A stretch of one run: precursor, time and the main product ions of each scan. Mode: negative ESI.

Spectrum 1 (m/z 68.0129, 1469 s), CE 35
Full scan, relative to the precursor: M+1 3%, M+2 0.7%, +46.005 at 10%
Peak m/z & Abund [%] \\
68.0130 & 100 \\
50.0024 & 39 \\
65.9973 & 3 \\

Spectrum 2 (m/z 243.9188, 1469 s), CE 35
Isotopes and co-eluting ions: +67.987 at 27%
Peak m/z & Abund [%] \\
188.9387 & 100 \\
206.9494 & 51 \\
56.9946 & 25 \\
243.9188 & 8 \\
162.9592 & 7 \\

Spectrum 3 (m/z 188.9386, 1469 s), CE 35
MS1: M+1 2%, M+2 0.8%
Peak m/z & Abund [%] \\
188.9388 & 100 \\
56.9946 & 85 \\
59.9841 & 11 \\
162.9592 & 6 \\

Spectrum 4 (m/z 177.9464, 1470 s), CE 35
Peak m/z & Abund [%] \\
71.9817 & 100 \\
151.0505 & 5 \\
65.9973 & 4 \\

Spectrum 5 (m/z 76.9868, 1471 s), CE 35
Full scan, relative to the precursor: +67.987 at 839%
Peak m/z & Abund [%] \\
59.9841 & 100 \\
76.9868 & 6 \\

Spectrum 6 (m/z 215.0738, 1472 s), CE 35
Peak m/z & Abund [%] \\
215.0738 & 100 \\
66.9649 & 20 \\
65.9571 & 11 \\
149.1156 & 11 \\
147.1000 & 9 \\
188.0459 & 7 \\
144.0000 & 5 \\
144.0079 & 5 \\
142.9967 & 4 \\
69.0082 & 3 \\

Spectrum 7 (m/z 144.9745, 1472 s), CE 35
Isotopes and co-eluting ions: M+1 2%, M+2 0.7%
Peak m/z & Abund [%] \\
56.9946 & 100 \\
60.9918 & 13 \\
118.0401 & 12 \\
100.9845 & 12 \\

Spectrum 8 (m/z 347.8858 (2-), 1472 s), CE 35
Peak m/z & Abund [%] \\
188.9388 & 100 \\
400.8681 & 78 \\
294.9037 & 65 \\
206.9496 & 36 \\
312.9145 & 34 \\
347.8861 & 16 \\
56.9946 & 11 \\
506.8326 & 11 \\
162.9593 & 7 \\

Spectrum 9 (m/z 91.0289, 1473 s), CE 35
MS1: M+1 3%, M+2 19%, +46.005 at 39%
Peak m/z & Abund [%] \\
91.0290 & 100 \\
50.0024 & 21 \\
74.9896 & 6 \\
64.0181 & 4 \\
65.0133 & 2 \\
64.0055 & 1 \\

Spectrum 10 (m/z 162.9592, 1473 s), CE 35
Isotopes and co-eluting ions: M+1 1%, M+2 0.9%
Peak m/z & Abund [%] \\
56.9946 & 100 \\
122.9665 & 66 \\
140.9772 & 39 \\
162.9594 & 17 \\

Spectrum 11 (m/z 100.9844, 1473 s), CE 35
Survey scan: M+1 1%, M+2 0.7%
Peak m/z & Abund [%] \\
56.9946 & 100 \\
60.9919 & 42 \\
73.8945 & 7 \\
67.9780 & 6 \\
63.9614 & 5 \\
68.0183 & 5 \\
73.9647 & 5 \\
54.9055 & 5 \\
58.0287 & 5 \\

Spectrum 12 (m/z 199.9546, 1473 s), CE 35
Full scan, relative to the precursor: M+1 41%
Peak m/z & Abund [%] \\
93.9899 & 100 \\
173.0463 & 19 \\
94.9918 & 15 \\
146.0352 & 12 \\
65.0133 & 9 \\
80.9156 & 8 \\
120.9713 & 6 \\
130.0400 & 6 \\
173.0350 & 5 \\
158.0352 & 5 \\

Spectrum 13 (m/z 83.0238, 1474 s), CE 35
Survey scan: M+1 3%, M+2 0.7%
Peak m/z & Abund [%] \\
83.0239 & 100 \\
65.0133 & 4 \\
68.0004 & 3 \\
65.9974 & 2 \\

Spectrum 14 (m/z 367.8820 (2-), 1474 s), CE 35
Peak m/z & Abund [%] \\
400.8680 & 100 \\
188.9388 & 88 \\
294.9037 & 68 \\
334.8965 & 43 \\
312.9146 & 37 \\
347.8861 & 36 \\
206.9495 & 36 \\
228.9318 & 14 \\
506.8328 & 13 \\
367.8825 & 8 \\

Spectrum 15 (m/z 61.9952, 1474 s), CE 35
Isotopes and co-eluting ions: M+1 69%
Peak m/z & Abund [%] \\
61.9952 & 100 \\
61.9871 & 91 \\
60.9918 & 1 \\

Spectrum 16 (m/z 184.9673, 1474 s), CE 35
Peak m/z & Abund [%] \\
158.0351 & 100 \\
52.9184 & 81 \\
76.8838 & 76 \\
138.1700 & 71 \\
65.0672 & 70 \\
99.9548 & 69 \\
84.1029 & 67 \\
65.0070 & 67 \\
65.0585 & 64 \\

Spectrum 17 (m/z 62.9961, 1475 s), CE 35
Peak m/z & Abund [%] \\
62.9961 & 100 \\
59.9204 & 1 \\

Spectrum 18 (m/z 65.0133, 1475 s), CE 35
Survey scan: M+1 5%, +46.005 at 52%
Peak m/z & Abund [%] \\
65.0133 & 100 \\
64.0055 & 5 \\

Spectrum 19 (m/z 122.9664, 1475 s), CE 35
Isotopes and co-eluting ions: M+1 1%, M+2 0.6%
Peak m/z & Abund [%] \\
56.9946 & 100 \\
59.9841 & 26 \\
122.9665 & 13 \\
65.0132 & 6 \\
81.0446 & 6 \\

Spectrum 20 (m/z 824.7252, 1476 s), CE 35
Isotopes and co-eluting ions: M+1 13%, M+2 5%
Peak m/z & Abund [%] \\
400.8681 & 100 \\
824.7262 & 90 \\
612.7972 & 35 \\
506.8324 & 28 \\
718.7623 & 16 \\
188.9388 & 11 \\
294.9033 & 9 \\
302.0390 & 5 \\

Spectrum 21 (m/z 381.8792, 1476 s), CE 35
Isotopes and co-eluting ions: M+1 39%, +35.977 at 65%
Peak m/z & Abund [%] \\
294.9042 & 100 \\
227.0416 & 100 \\
370.4548 & 84 \\
254.0308 & 83 \\

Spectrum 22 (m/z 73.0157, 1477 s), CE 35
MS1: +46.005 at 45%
Peak m/z & Abund [%] \\
73.0157 & 100 \\
57.9923 & 8 \\
62.1598 & 3 \\
67.2356 & 3 \\
53.4659 & 3 \\
54.8315 & 3 \\
56.0130 & 3 \\
50.2130 & 3 \\
69.4108 & 3 \\
56.4009 & 3 \\

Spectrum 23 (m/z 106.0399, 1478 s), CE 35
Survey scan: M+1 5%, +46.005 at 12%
Peak m/z & Abund [%] \\
106.0399 & 100 \\
65.0133 & 15 \\
64.0180 & 10 \\
65.9973 & 3 \\
79.0289 & 1 \\

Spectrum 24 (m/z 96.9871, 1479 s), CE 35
Peak m/z & Abund [%] \\
56.9946 & 100 \\

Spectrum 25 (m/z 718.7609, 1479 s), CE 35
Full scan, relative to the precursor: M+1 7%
Peak m/z & Abund [%] \\
718.7618 & 100 \\
400.8680 & 75 \\
506.8325 & 34 \\
612.7970 & 26 \\
188.9388 & 24 \\
294.9036 & 18 \\
206.9494 & 11 \\
312.9149 & 9 \\
56.9946 & 5 \\
559.8151 & 5 \\

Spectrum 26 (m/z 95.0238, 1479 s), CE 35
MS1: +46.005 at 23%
Peak m/z & Abund [%] \\
76.9688 & 100 \\
95.0239 & 53 \\
68.0130 & 42 \\
67.0289 & 7 \\
50.0024 & 7 \\
78.9176 & 5 \\

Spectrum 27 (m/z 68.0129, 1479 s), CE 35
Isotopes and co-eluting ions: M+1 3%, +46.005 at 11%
Peak m/z & Abund [%] \\
68.0130 & 100 \\
50.0025 & 38 \\
65.9974 & 3 \\

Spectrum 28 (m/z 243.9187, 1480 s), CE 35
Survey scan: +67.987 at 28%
Peak m/z & Abund [%] \\
188.9388 & 100 \\
206.9496 & 53 \\
56.9946 & 23 \\
162.9593 & 8 \\
243.9191 & 7 \\

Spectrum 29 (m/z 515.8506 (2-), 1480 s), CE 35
Peak m/z & Abund [%] \\
495.8354 & 100 \\
400.8680 & 43 \\
188.9388 & 16 \\
482.8456 & 16 \\
496.3372 & 12 \\
506.8326 & 11 \\
294.9040 & 10 \\
824.7234 & 9 \\
206.9492 & 9 \\
458.8596 & 8 \\

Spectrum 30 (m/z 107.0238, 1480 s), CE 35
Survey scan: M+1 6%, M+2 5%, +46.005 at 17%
Peak m/z & Abund [%] \\
65.0133 & 100 \\
65.9973 & 39 \\
107.0240 & 20 \\
64.0055 & 12 \\

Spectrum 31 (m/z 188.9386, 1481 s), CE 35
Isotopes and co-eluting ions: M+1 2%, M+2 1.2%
Peak m/z & Abund [%] \\
188.9388 & 100 \\
56.9946 & 85 \\
59.9841 & 13 \\
162.9595 & 5 \\

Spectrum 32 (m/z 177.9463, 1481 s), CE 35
Peak m/z & Abund [%] \\
71.9817 & 100 \\
151.0505 & 6 \\
65.9973 & 4 \\

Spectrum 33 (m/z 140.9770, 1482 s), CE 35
Peak m/z & Abund [%] \\
74.9926 & 100 \\
56.9946 & 26 \\
63.9613 & 23 \\
99.0550 & 22 \\
84.0079 & 19 \\
111.0183 & 19 \\
114.0087 & 18 \\
111.9711 & 13 \\

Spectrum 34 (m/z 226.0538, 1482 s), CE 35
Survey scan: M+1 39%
Peak m/z & Abund [%] \\
156.0117 & 100 \\
226.0541 & 73 \\
57.0334 & 72 \\
141.0007 & 49 \\
214.0066 & 15 \\
199.0622 & 9 \\
92.0494 & 9 \\
214.0198 & 8 \\
172.0507 & 7 \\
93.0334 & 5 \\

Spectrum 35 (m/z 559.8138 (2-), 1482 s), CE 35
Peak m/z & Abund [%] \\
559.8143 & 100 \\
400.8678 & 53 \\
506.8323 & 20 \\
294.9035 & 16 \\
188.9387 & 15 \\
612.7967 & 14 \\
312.9144 & 8 \\
206.9494 & 6 \\
718.7615 & 5 \\

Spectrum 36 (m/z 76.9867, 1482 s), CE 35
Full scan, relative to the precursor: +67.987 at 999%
Peak m/z & Abund [%] \\
59.9841 & 100 \\
76.9868 & 5 \\

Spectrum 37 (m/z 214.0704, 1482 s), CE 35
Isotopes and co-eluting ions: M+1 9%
Peak m/z & Abund [%] \\
214.0705 & 100 \\
66.9649 & 21 \\
148.1124 & 14 \\
65.9571 & 11 \\
146.0967 & 9 \\
142.9966 & 8 \\
92.0494 & 7 \\
138.0387 & 5 \\
158.0076 & 4 \\
64.9691 & 2 \\

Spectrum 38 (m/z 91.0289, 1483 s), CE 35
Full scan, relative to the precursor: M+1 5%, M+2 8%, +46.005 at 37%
Peak m/z & Abund [%] \\
91.0289 & 100 \\
50.0024 & 25 \\
74.9895 & 6 \\
64.0181 & 5 \\
65.0133 & 3 \\
64.0055 & 1 \\

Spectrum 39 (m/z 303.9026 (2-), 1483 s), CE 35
Peak m/z & Abund [%] \\
400.8680 & 100 \\
74.9926 & 89 \\
188.9388 & 48 \\
224.9477 & 35 \\
294.9037 & 31 \\
140.9646 & 30 \\
206.9371 & 29 \\
206.9496 & 23 \\
180.9575 & 19 \\
312.9145 & 16 \\

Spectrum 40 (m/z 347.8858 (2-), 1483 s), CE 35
Peak m/z & Abund [%] \\
188.9387 & 100 \\
400.8679 & 78 \\
294.9036 & 69 \\
206.9495 & 37 \\
312.9145 & 31 \\
347.8860 & 17 \\
56.9946 & 13 \\
506.8326 & 11 \\
162.9594 & 5 \\
356.9047 & 4 \\

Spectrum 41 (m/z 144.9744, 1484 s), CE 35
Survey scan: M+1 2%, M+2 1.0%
Peak m/z & Abund [%] \\
56.9946 & 100 \\
60.9919 & 16 \\
100.9845 & 6 \\

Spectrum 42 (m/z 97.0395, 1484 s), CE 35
Peak m/z & Abund [%] \\
56.9946 & 100 \\
97.0395 & 15 \\

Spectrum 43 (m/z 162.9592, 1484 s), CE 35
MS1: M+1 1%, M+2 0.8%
Peak m/z & Abund [%] \\
56.9946 & 100 \\
122.9665 & 61 \\
140.9772 & 37 \\
162.9594 & 16 \\

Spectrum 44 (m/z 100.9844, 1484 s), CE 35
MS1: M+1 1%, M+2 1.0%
Peak m/z & Abund [%] \\
56.9946 & 100 \\
60.9919 & 34 \\
62.5756 & 6 \\
67.8680 & 6 \\
67.8740 & 5 \\
73.7504 & 5 \\
65.2280 & 5 \\
76.2352 & 5 \\

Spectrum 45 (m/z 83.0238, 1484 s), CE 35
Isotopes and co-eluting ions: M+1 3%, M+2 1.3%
Peak m/z & Abund [%] \\
83.0238 & 100 \\
65.0133 & 4 \\
68.0004 & 3 \\
65.9973 & 1 \\

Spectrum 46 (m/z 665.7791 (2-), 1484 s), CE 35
Peak m/z & Abund [%] \\
665.7791 & 100 \\
400.8678 & 31 \\
612.7966 & 31 \\
559.8143 & 17 \\
506.8322 & 16 \\
188.9387 & 9 \\
294.9035 & 8 \\
718.7618 & 8 \\
824.7256 & 5 \\
312.9143 & 4 \\

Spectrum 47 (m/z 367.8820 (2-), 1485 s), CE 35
Peak m/z & Abund [%] \\
400.8679 & 100 \\
188.9387 & 78 \\
294.9036 & 67 \\
334.8965 & 45 \\
312.9144 & 37 \\
347.8859 & 34 \\
206.9494 & 31 \\
506.8324 & 14 \\
228.9316 & 13 \\
367.8825 & 8 \\

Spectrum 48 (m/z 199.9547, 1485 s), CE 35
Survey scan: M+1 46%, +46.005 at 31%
Peak m/z & Abund [%] \\
93.9898 & 100 \\
173.0462 & 15 \\
146.0350 & 13 \\
94.9918 & 13 \\
80.9156 & 9 \\
65.0133 & 8 \\
120.9712 & 6 \\
130.0399 & 4 \\
65.9973 & 4 \\

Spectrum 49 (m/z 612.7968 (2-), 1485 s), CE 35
Peak m/z & Abund [%] \\
612.7963 & 100 \\
400.8676 & 76 \\
506.8320 & 39 \\
294.9034 & 16 \\
312.9142 & 9 \\
188.9386 & 5 \\

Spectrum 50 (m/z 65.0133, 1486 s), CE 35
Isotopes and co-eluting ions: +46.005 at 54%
Peak m/z & Abund [%] \\
65.0133 & 100 \\
64.0055 & 5 \\

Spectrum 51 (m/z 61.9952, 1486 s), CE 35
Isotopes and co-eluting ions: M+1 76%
Peak m/z & Abund [%] \\
61.9952 & 100 \\
61.9871 & 83 \\
60.9919 & 1 \\

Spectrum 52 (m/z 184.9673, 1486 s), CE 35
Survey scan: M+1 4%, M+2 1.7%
Peak m/z & Abund [%] \\
158.0350 & 100 \\
170.0311 & 85 \\
69.9112 & 81 \\
63.0863 & 77 \\
90.0520 & 75 \\

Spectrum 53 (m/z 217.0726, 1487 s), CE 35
Peak m/z & Abund [%] \\
162.9592 & 100 \\
71.9817 & 72 \\
177.9465 & 70 \\
188.9388 & 64 \\
217.0725 & 46 \\
190.0616 & 42 \\
206.9496 & 28 \\
56.9946 & 25 \\
65.9973 & 25 \\
122.9664 & 24 \\

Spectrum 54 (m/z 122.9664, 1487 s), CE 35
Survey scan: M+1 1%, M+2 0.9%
Peak m/z & Abund [%] \\
56.9946 & 100 \\
59.9840 & 30 \\
122.9665 & 10 \\
81.0447 & 7 \\
65.0133 & 6 \\

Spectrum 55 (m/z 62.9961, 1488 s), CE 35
Peak m/z & Abund [%] \\
62.9962 & 100 \\

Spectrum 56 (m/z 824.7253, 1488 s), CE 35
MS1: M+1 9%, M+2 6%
Peak m/z & Abund [%] \\
400.8680 & 100 \\
824.7263 & 98 \\
612.7969 & 32 \\
506.8326 & 28 \\
294.9038 & 9 \\
188.9388 & 8 \\
718.7627 & 8 \\

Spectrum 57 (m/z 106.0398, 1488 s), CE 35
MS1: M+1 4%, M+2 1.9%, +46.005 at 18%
Peak m/z & Abund [%] \\
106.0399 & 100 \\
65.0133 & 19 \\
64.0181 & 11 \\
65.9974 & 3 \\
79.0289 & 1 \\

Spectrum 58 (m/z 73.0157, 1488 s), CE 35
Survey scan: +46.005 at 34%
Peak m/z & Abund [%] \\
73.0157 & 100 \\
57.9922 & 10 \\
65.5489 & 3 \\
57.5124 & 3 \\
70.4971 & 3 \\
69.8813 & 3 \\
62.4166 & 2 \\

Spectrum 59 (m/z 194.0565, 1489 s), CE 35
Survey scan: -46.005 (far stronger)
Peak m/z & Abund [%] \\
194.0565 & 100 \\
167.0456 & 83 \\
68.0130 & 79 \\
65.9973 & 79 \\
109.0396 & 75 \\
137.0348 & 75 \\
125.0344 & 72 \\
96.0079 & 66 \\
149.0348 & 61 \\
98.0236 & 54 \\

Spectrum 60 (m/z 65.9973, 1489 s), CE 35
Peak m/z & Abund [%] \\
65.9973 & 100 \\
66.0085 & 88 \\

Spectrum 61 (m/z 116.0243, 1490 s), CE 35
Peak m/z & Abund [%] \\
116.0243 & 100 \\
89.0133 & 96 \\
65.0133 & 29 \\
74.0235 & 16 \\
90.0086 & 9 \\
71.9817 & 8 \\
58.0286 & 6 \\

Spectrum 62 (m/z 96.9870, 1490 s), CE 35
Peak m/z & Abund [%] \\
56.9946 & 100 \\

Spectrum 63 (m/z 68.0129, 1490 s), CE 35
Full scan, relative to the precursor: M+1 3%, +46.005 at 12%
Peak m/z & Abund [%] \\
68.0130 & 100 \\
50.0024 & 32 \\
65.9973 & 3 \\

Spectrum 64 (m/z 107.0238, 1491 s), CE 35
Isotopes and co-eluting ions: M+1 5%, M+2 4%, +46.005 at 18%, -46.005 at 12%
Peak m/z & Abund [%] \\
65.0133 & 100 \\
65.9974 & 42 \\
107.0241 & 19 \\
64.0055 & 11 \\
66.0086 & 6 \\

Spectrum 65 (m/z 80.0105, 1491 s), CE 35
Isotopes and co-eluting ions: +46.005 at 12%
Peak m/z & Abund [%] \\
50.0025 & 100 \\
73.1035 & 63 \\
69.0589 & 49 \\

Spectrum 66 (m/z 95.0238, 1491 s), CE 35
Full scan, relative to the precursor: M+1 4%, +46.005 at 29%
Peak m/z & Abund [%] \\
76.9689 & 100 \\
95.0239 & 64 \\
68.0130 & 50 \\
67.0290 & 8 \\
50.0025 & 8 \\
65.9974 & 5 \\
78.9178 & 4 \\

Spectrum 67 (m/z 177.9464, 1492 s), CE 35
Peak m/z & Abund [%] \\
71.9817 & 100 \\
56.9946 & 10 \\
122.9665 & 8 \\
151.0505 & 6 \\
140.9772 & 6 \\
65.9973 & 5 \\
166.9565 & 5 \\
107.0239 & 4 \\

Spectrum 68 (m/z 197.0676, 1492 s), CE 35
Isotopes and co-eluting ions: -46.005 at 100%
Peak m/z & Abund [%] \\
156.9423 & 100 \\
90.9702 & 90 \\
90.9902 & 19 \\
94.9919 & 8 \\
170.0355 & 8 \\
80.9156 & 5 \\
78.9177 & 5 \\
65.9973 & 5 \\
174.9529 & 4 \\
154.0614 & 4 \\

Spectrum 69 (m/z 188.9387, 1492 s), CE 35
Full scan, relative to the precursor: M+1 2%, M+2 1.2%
Peak m/z & Abund [%] \\
188.9388 & 100 \\
56.9946 & 85 \\
59.9841 & 14 \\
162.9592 & 5 \\

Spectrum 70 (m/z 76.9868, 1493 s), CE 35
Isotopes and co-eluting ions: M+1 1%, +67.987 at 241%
Peak m/z & Abund [%] \\
59.9841 & 100 \\
76.9868 & 4 \\

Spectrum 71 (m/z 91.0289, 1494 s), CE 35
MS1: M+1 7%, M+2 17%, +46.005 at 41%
Peak m/z & Abund [%] \\
91.0290 & 100 \\
50.0024 & 25 \\
74.9896 & 8 \\
64.0181 & 4 \\
65.0134 & 3 \\

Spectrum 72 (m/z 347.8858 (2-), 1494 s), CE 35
Peak m/z & Abund [%] \\
188.9387 & 100 \\
400.8679 & 79 \\
294.9035 & 66 \\
206.9494 & 37 \\
312.9144 & 36 \\
347.8859 & 15 \\
506.8321 & 14 \\
56.9946 & 11 \\
162.9593 & 6 \\
356.9039 & 5 \\

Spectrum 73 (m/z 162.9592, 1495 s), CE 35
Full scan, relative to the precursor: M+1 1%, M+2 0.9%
Peak m/z & Abund [%] \\
56.9946 & 100 \\
122.9665 & 63 \\
140.9772 & 38 \\
162.9593 & 17 \\

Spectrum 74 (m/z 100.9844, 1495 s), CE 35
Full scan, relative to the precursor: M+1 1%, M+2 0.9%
Peak m/z & Abund [%] \\
56.9946 & 100 \\
60.9920 & 49 \\
58.0288 & 7 \\

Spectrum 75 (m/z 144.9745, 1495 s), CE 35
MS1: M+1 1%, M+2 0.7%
Peak m/z & Abund [%] \\
56.9946 & 100 \\
118.0401 & 21 \\
100.9845 & 13 \\
60.9920 & 12 \\
107.0474 & 6 \\
123.9560 & 6 \\
73.9130 & 6 \\
98.9860 & 5 \\
53.9014 & 5 \\
90.9868 & 5 \\

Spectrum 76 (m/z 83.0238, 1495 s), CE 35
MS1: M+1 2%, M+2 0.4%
Peak m/z & Abund [%] \\
83.0239 & 100 \\
65.0133 & 4 \\
68.0004 & 3 \\
65.9974 & 1 \\
80.9232 & 1 \\

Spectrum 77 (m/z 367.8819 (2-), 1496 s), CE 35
Peak m/z & Abund [%] \\
400.8678 & 100 \\
188.9387 & 82 \\
294.9036 & 65 \\
334.8964 & 38 \\
347.8859 & 37 \\
312.9144 & 34 \\
206.9495 & 34 \\
506.8324 & 12 \\
228.9315 & 12 \\
367.8820 & 6 \\

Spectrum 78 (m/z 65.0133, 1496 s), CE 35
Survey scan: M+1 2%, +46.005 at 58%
Peak m/z & Abund [%] \\
65.0133 & 100 \\
64.0055 & 5 \\

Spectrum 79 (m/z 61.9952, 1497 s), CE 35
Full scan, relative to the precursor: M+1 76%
Peak m/z & Abund [%] \\
61.9872 & 100 \\
61.9952 & 78 \\
60.9919 & 1 \\

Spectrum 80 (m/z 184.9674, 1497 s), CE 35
Peak m/z & Abund [%] \\
158.0353 & 100 \\
98.0238 & 51 \\

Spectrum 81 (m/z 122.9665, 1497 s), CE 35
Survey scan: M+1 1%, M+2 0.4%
Peak m/z & Abund [%] \\
56.9946 & 100 \\
59.9841 & 24 \\
122.9667 & 9 \\
81.0447 & 9 \\
65.0134 & 5 \\

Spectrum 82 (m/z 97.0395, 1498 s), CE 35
Peak m/z & Abund [%] \\
56.9946 & 100 \\
97.0396 & 19 \\

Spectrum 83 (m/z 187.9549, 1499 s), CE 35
Peak m/z & Abund [%] \\
56.9946 & 100 \\
163.0506 & 18 \\
148.0508 & 12 \\
65.9973 & 12 \\
84.9895 & 12 \\
59.9840 & 10 \\
163.0620 & 9 \\
149.0350 & 8 \\
60.9874 & 8 \\
65.0133 & 7 \\

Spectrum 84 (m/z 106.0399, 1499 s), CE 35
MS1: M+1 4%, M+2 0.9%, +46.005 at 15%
Peak m/z & Abund [%] \\
106.0399 & 100 \\
65.0133 & 17 \\
64.0180 & 10 \\
65.9973 & 3 \\
79.0289 & 2 \\
87.9240 & 1 \\

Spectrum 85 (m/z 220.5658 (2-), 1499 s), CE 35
Peak m/z & Abund [%] \\
56.9946 & 100 \\
72.9686 & 41 \\
180.9575 & 37 \\
162.9593 & 23 \\
74.9926 & 21 \\
59.0127 & 21 \\
180.9256 & 21 \\
216.6890 & 20 \\
140.9647 & 19 \\
59.9841 & 18 \\

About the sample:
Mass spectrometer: Q Exactive
Method: HILIC negative mode DDA
Run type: pooled QC
Run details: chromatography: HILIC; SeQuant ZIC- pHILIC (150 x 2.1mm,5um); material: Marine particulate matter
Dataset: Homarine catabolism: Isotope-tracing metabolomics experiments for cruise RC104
